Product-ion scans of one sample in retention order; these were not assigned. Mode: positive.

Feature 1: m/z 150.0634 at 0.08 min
77.0389 13
95.0501 16
99.0030 5
105.0348 100
106.0345 7

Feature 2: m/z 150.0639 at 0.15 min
77.0413 18
81.0345 4
92.8983 4
95.0504 8
105.0342 100
106.0377 7
122.0184 5

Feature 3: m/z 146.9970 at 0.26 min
77.0390 29
84.9574 6
95.0492 14
105.0346 100
122.0217 5
145.0776 5

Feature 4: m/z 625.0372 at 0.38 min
393.9706 3
455.9880 2
475.9934 3
477.9886 4
540.0059 12
558.0169 4
622.0290 100
623.0315 20

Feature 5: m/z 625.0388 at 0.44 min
393.9716 3
455.9869 2
475.9939 3
477.9896 4
540.0056 12
558.0172 4
622.0286 100
623.0313 19

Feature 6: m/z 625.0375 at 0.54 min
393.9713 2
455.9875 2
475.9940 2
477.9898 4
540.0063 12
558.0167 4
622.0286 100
623.0317 19

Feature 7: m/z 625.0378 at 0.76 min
393.9713 3
455.9876 2
475.9941 3
477.9904 4
540.0059 12
558.0169 3
622.0283 100
623.0314 19

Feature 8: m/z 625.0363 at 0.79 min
393.9711 3
455.9877 2
475.9949 3
477.9898 5
540.0060 12
558.0166 4
622.0284 100
623.0312 20

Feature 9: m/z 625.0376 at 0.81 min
393.9709 3
455.9871 3
475.9945 3
477.9894 5
540.0065 13
558.0174 4
622.0287 100
623.0319 20

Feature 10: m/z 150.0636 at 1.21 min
77.0400 16
95.0513 12
105.0338 100
106.0371 10
122.0178 4

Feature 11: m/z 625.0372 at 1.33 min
393.9714 3
455.9879 3
475.9933 3
477.9899 5
540.0069 13
558.0172 4
622.0292 100
623.0317 21

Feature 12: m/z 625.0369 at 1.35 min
393.9711 3
455.9871 2
475.9942 3
477.9894 5
540.0060 12
558.0165 4
622.0281 100
623.0308 20

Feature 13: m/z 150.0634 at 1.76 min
77.0394 19
78.0434 5
95.0523 6
105.0339 100
106.0375 11
122.0203 7

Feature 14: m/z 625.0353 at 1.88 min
393.9708 3
455.9874 2
475.9946 3
477.9897 4
540.0062 12
558.0171 4
622.0291 100
623.0321 20

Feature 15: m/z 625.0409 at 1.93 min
393.9700 3
455.9874 2
475.9933 2
477.9896 5
540.0058 13
558.0164 4
622.0287 100
623.0315 19

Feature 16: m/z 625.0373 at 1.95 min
393.9719 3
455.9882 2
475.9937 2
477.9890 5
540.0063 11
558.0164 4
622.0286 100
623.0320 20

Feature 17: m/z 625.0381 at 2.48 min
393.9709 2
455.9873 2
475.9939 3
477.9891 5
540.0060 13
558.0157 4
622.0287 100
623.0314 19

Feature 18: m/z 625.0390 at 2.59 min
393.9705 2
455.9872 2
475.9936 2
477.9884 4
540.0063 12
558.0167 4
622.0286 100
623.0309 20

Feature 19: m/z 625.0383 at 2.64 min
393.9708 3
455.9875 2
475.9937 3
477.9897 5
540.0057 13
558.0168 4
622.0287 100
623.0317 20

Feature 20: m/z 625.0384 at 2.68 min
393.9698 3
455.9869 2
475.9937 3
477.9890 5
540.0054 12
558.0164 4
622.0282 100
623.0317 20

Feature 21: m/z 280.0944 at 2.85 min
65.0410 5
92.0509 36
93.0535 6
95.0606 5
107.0609 5
108.0451 69
122.0735 5
124.0871 100
149.0265 6
156.0117 46
186.0326 31
204.0438 65
205.0475 5
213.1153 20

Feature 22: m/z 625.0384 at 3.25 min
393.9706 3
455.9876 2
475.9934 3
477.9891 5
540.0056 12
558.0170 4
622.0289 100
623.0323 20

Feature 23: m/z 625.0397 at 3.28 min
393.9696 2
455.9874 2
475.9942 3
477.9892 5
540.0065 13
558.0166 4
622.0283 100
623.0314 20

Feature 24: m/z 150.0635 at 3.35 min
77.0399 11
95.0508 11
105.0346 100
106.0388 7
122.0220 6

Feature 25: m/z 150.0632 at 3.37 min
77.0408 32
78.0435 4
105.0349 100
106.0386 7

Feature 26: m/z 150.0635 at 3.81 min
77.0400 26
95.0497 14
105.0344 100
106.0378 7

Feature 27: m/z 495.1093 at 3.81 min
160.9920 34
179.0015 32
181.0353 7
197.0113 32
215.0221 35
249.0434 44
267.0537 72
285.0248 12
285.0648 100
286.0679 12
303.0316 36
303.1106 6
304.0316 6
305.0288 10

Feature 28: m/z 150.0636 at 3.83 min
52.9914 3
77.0406 28
81.0351 4
95.0499 15
96.0542 4
104.0120 3
105.0345 100
106.0374 8

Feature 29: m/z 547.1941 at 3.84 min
233.0774 11
337.1059 100
338.1062 17

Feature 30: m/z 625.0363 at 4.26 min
393.9710 2
455.9882 2
475.9936 3
477.9888 5
540.0064 12
558.0178 4
622.0286 100
623.0313 20

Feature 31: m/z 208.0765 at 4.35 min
84.9607 14
105.0339 100
112.9895 6
119.0848 6
149.0598 51
174.9881 8
176.9782 5

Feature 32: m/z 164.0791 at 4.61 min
77.0401 19
84.9613 19
95.0504 20
105.0337 100
106.0379 4
107.0394 6
122.0220 6
124.0856 4

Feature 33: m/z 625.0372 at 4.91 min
393.9717 3
455.9884 2
475.9943 3
477.9902 5
540.0058 12
558.0172 4
622.0286 100
623.0313 20

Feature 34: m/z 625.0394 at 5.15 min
393.9706 3
455.9867 2
475.9940 3
477.9895 5
540.0062 11
558.0176 4
622.0286 100
623.0315 19

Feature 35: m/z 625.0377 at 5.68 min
393.9702 3
413.9770 2
455.9879 2
475.9951 3
477.9903 5
540.0063 13
558.0165 4
622.0285 100
623.0315 20

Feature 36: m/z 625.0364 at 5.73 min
393.9694 3
455.9871 2
475.9940 3
477.9888 5
540.0059 12
558.0151 4
622.0283 100
623.0312 20

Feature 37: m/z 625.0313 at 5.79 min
393.9710 3
455.9883 2
475.9947 3
477.9908 5
540.0062 12
558.0167 4
622.0286 100
623.0316 20

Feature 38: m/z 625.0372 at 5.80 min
393.9715 3
455.9883 2
475.9934 2
477.9902 4
540.0067 12
558.0170 4
622.0291 100
623.0323 19

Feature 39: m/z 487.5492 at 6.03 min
105.0340 50
149.0596 80
150.0643 13
160.9911 17
179.0027 22
197.0097 32
215.0223 30
249.0439 14
267.0562 19
285.0653 17
334.0973 100
371.0828 18
475.1076 37
476.1185 14

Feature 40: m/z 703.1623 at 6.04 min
149.0594 6
160.9920 2
197.0118 3
215.0237 3
267.0544 5
285.0651 6
371.0818 4
389.0465 37
390.0500 8
391.0441 11
407.0571 100
408.0597 20
409.0550 33
410.0579 5

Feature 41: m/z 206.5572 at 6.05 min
77.0406 15
95.0499 10
105.0345 100
106.0379 7
117.0007 9
147.9820 18
160.9911 65
161.9937 5
165.9917 17
179.0017 58
180.0047 7
184.0044 23
197.0127 69
202.0118 7

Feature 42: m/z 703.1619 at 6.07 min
149.0603 8
215.0226 3
249.0447 3
267.0542 6
285.0655 7
337.1023 4
371.0800 4
389.0464 30
390.0496 5
391.0443 11
407.0570 100
408.0594 19
409.0550 32
410.0574 4

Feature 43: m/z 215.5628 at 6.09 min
74.9311 8
77.0405 11
95.0509 5
105.0345 100
106.0377 10
117.0019 13
135.9252 6
147.9821 16
160.9915 61
165.9951 18
179.0008 71
184.0024 7
197.0138 81
198.0152 6

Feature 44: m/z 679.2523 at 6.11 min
337.1041 51
338.1057 10
365.1349 100
366.1403 16
399.0792 2
407.0583 3

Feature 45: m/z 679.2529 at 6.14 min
337.1048 54
338.1053 15
339.1096 3
365.1369 100
366.1396 16

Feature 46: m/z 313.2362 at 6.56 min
105.0344 44
149.0105 4
149.0597 100
150.0651 17
313.2348 11

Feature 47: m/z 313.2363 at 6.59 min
105.0342 56
106.0390 5
149.0607 100
150.0629 6
313.2353 11

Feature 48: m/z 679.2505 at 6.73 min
337.1051 46
338.1076 13
365.1355 100
366.1394 22
367.1389 3

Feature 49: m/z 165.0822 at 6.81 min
77.0398 31
81.0351 5
84.9617 19
95.0507 12
105.0349 100
106.0394 9
124.0873 10

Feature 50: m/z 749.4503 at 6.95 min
89.0625 8
102.0685 4
124.0821 4
133.0876 6
144.0752 4
146.0944 2
155.0998 2
177.1116 3
247.2081 4
333.0482 3
496.2556 4
683.9135 2
746.4367 2
749.4484 100

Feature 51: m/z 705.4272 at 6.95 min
89.0606 3
102.0673 2
121.0667 1
124.0829 2
133.0880 5
177.1115 3
247.2086 3
365.1372 11
366.1401 5
495.2501 2
644.0140 2
702.3919 2
702.9088 2
705.4214 100

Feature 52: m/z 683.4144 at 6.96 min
89.0593 4
133.0866 9
155.0970 2
177.1149 4
221.1337 2
247.2059 5
291.2343 3
337.1068 3
365.1346 3
366.1357 2
367.1438 3
622.0270 2
680.4014 3
683.4081 100

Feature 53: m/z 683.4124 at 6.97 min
89.0625 2
121.0666 2
133.0865 5
166.0916 2
177.1105 3
247.2065 3
248.2175 2
291.2277 2
365.1384 2
366.1389 5
451.2362 2
622.0312 4
680.8927 2
683.4095 100

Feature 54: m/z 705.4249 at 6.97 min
89.0606 3
133.0869 9
247.2043 2
365.1372 11
366.1436 3
702.4147 4
703.4132 3
705.4225 100

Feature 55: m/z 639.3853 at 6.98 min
80.0575 2
89.0603 4
133.0876 4
147.0783 2
177.1137 3
210.1176 2
247.2055 7
337.1099 3
365.1389 3
407.2061 2
596.3266 2
636.3904 3
637.3762 2
639.3828 100

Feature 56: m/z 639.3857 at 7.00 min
89.0607 5
147.0795 3
166.0898 5
365.1369 4
407.2081 4
636.3666 3
637.3823 5
639.3819 100

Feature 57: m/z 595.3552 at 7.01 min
133.0866 5
215.0532 4
247.2064 5
337.1090 4
451.2272 4
592.3429 5
592.8450 6
595.3557 100

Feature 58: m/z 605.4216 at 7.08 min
124.0811 5
321.0583 5
605.4260 100

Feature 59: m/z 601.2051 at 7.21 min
140.9059 5
233.0796 37
234.0878 6
381.0942 33
382.0933 9
421.1294 6
479.1622 11
480.1767 12
601.2045 100

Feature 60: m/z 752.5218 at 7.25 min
337.1069 5
750.4827 4
752.5211 100

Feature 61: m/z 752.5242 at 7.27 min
154.0225 5
385.1758 4
750.4174 5
752.5199 100

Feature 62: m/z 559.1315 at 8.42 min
223.0642 3
225.0622 7
268.9980 4
302.0622 3
356.0703 3
357.0627 6
373.1074 3
559.1303 100

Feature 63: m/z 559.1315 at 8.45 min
223.0663 5
225.0491 6
227.0437 3
283.0498 3
286.0082 3
287.0116 3
301.0644 9
356.0715 7
357.0685 9
559.1337 100

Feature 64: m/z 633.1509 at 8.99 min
223.0630 6
225.0372 2
225.0631 3
285.0099 3
286.0119 2
287.0090 4
299.0616 3
301.0703 3
355.0708 7
356.0710 8
357.0706 9
358.0691 3
373.0922 4
633.1502 100

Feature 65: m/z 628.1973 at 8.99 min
223.0631 40
225.0438 22
266.9985 17
281.0522 13
285.0095 31
299.0624 44
300.0623 9
301.0578 9
355.0701 100
356.0695 36
357.0664 21
359.0271 23
371.1028 14
372.1017 9

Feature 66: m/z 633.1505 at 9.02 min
223.0639 9
224.0641 4
225.0603 7
285.0089 6
287.0094 4
299.0661 4
300.0625 5
301.0588 4
355.0709 6
356.0689 9
357.0687 13
358.0665 5
361.0242 3
633.1503 100

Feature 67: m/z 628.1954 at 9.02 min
223.0634 54
224.0644 12
225.0436 24
266.9984 14
281.0524 18
285.0117 42
286.0117 10
299.0637 42
341.0155 13
355.0704 100
356.0703 31
357.0645 29
359.0268 26
371.1013 19

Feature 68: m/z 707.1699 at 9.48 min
184.8877 5
223.0632 7
225.0456 5
285.0125 6
299.0629 6
300.0682 4
301.0623 9
355.0720 12
356.0710 10
357.0677 14
360.0305 5
361.0257 7
373.1002 7
707.1689 100

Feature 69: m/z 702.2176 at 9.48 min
223.0636 47
225.0403 14
281.0493 16
282.2763 18
285.0087 27
299.0626 42
341.0202 15
355.0700 100
356.0713 28
357.0667 17
359.0278 52
360.0290 16
371.0993 28
429.0896 28

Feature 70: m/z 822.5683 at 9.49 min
123.0443 9
190.8983 10
256.8170 7
337.1118 7
409.2670 10
467.2983 6
707.1577 7
822.5683 100

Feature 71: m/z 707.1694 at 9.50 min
223.0638 7
224.0652 4
285.0100 4
299.0610 6
300.0619 4
301.0582 5
355.0712 8
356.0704 7
357.0660 10
358.0686 5
359.0290 5
360.0307 3
361.0276 6
707.1688 100

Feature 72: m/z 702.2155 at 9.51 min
223.0639 45
225.0436 22
281.0531 15
285.0090 33
297.0823 21
299.0619 40
341.0186 14
355.0696 100
356.0723 38
357.0686 18
359.0267 45
360.0298 17
371.1028 27
429.0902 21

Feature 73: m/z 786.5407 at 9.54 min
284.8176 9
337.1084 6
679.4562 4
783.4903 4
786.5356 100

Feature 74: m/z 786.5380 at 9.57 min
284.8149 16
337.1070 5
342.7693 6
786.5391 100

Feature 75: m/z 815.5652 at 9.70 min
117.0913 6
233.1786 4
284.8167 4
337.1031 4
351.2253 5
389.2461 5
409.7651 4
438.2850 7
496.3285 6
525.3449 6
563.3743 5
583.3943 4
583.8912 6
815.5588 100

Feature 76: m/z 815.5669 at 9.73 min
99.0809 4
117.0934 9
175.1322 5
215.1440 4
371.2424 5
389.2581 4
409.7712 4
438.2851 5
467.3059 7
467.8065 5
525.3492 4
737.5121 4
787.0524 4
815.5609 100

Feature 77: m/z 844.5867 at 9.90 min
190.9000 4
215.1527 4
284.8163 6
337.0991 9
563.3765 5
621.4107 4
680.4526 4
841.5030 5
841.5779 40
841.9155 88
842.2496 57
842.5779 31
842.9224 15
844.5803 100

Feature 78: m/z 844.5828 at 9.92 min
186.1250 4
337.1075 13
342.7795 5
796.5391 5
841.5803 40
841.9141 88
842.2514 51
842.5870 29
842.9192 14
844.5831 100

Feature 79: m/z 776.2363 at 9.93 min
223.0642 38
281.0508 17
285.0093 21
299.0616 39
341.0223 18
355.0710 100
356.0716 50
357.0666 17
359.0283 49
360.0309 17
371.1013 38
429.0866 26
430.0880 13
445.1196 15

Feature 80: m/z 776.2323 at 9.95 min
223.0640 30
281.0522 16
285.0103 21
299.0616 42
300.0622 12
355.0706 100
356.0703 32
357.0672 21
359.0289 31
360.0301 15
371.1012 37
372.0996 12
373.0983 12
429.0870 29

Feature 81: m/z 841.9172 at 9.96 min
337.1019 8
409.2605 6
447.2976 7
496.8299 4
524.3464 4
554.3711 5
583.3926 5
641.4439 4
781.1869 9
782.1960 6
783.1918 14
841.9117 100

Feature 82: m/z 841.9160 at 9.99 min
337.1092 11
351.2285 5
365.1359 5
380.7487 5
389.2422 4
409.2702 10
467.3103 12
496.3338 5
781.1931 8
841.9146 100

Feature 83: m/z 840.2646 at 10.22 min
339.1404 36
409.2663 62
438.2891 46
447.2942 53
496.3356 100
554.3790 33
737.5194 34

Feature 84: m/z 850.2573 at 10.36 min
223.0640 25
281.0481 10
285.0114 11
297.0825 15
299.0625 35
355.0693 100
356.0721 32
357.0690 21
359.0284 33
371.1020 32
372.1010 16
429.0885 24
430.0928 12
431.0856 10

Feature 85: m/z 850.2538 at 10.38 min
223.0644 23
281.0507 11
285.0100 15
299.0618 34
300.0631 11
341.0162 11
355.0700 100
356.0712 33
357.0680 23
359.0284 36
360.0304 9
371.1015 39
372.1010 11
429.0874 25

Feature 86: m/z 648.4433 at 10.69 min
237.1088 4
323.1468 5
337.1010 13
467.8087 4
563.3739 5
645.4819 4
648.4425 100

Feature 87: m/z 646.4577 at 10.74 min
157.1042 41
211.0956 46
311.1243 40
337.1025 93
371.2364 40
409.2689 72
447.3061 100
505.3471 45
563.3772 50

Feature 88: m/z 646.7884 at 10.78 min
191.0285 36
207.1002 38
255.1529 35
337.1034 40
409.2652 100
429.2871 37
447.2783 38
467.3131 43
563.3765 54

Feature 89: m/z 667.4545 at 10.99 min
123.0424 3
233.1805 2
244.1696 2
323.1476 3
380.2480 3
409.2670 3
438.2928 5
487.3175 3
525.3400 2
621.4169 3
665.4634 3
667.4530 100

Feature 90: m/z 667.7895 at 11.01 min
80.9478 3
219.0183 3
337.1089 3
389.2530 3
409.2687 6
505.3408 4
666.2038 3
667.7911 100

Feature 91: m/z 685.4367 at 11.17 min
197.0813 1
337.1112 1
367.1921 2
389.2368 1
467.3044 2
685.4334 100

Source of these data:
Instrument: maXis
Sample: material: swab
Study: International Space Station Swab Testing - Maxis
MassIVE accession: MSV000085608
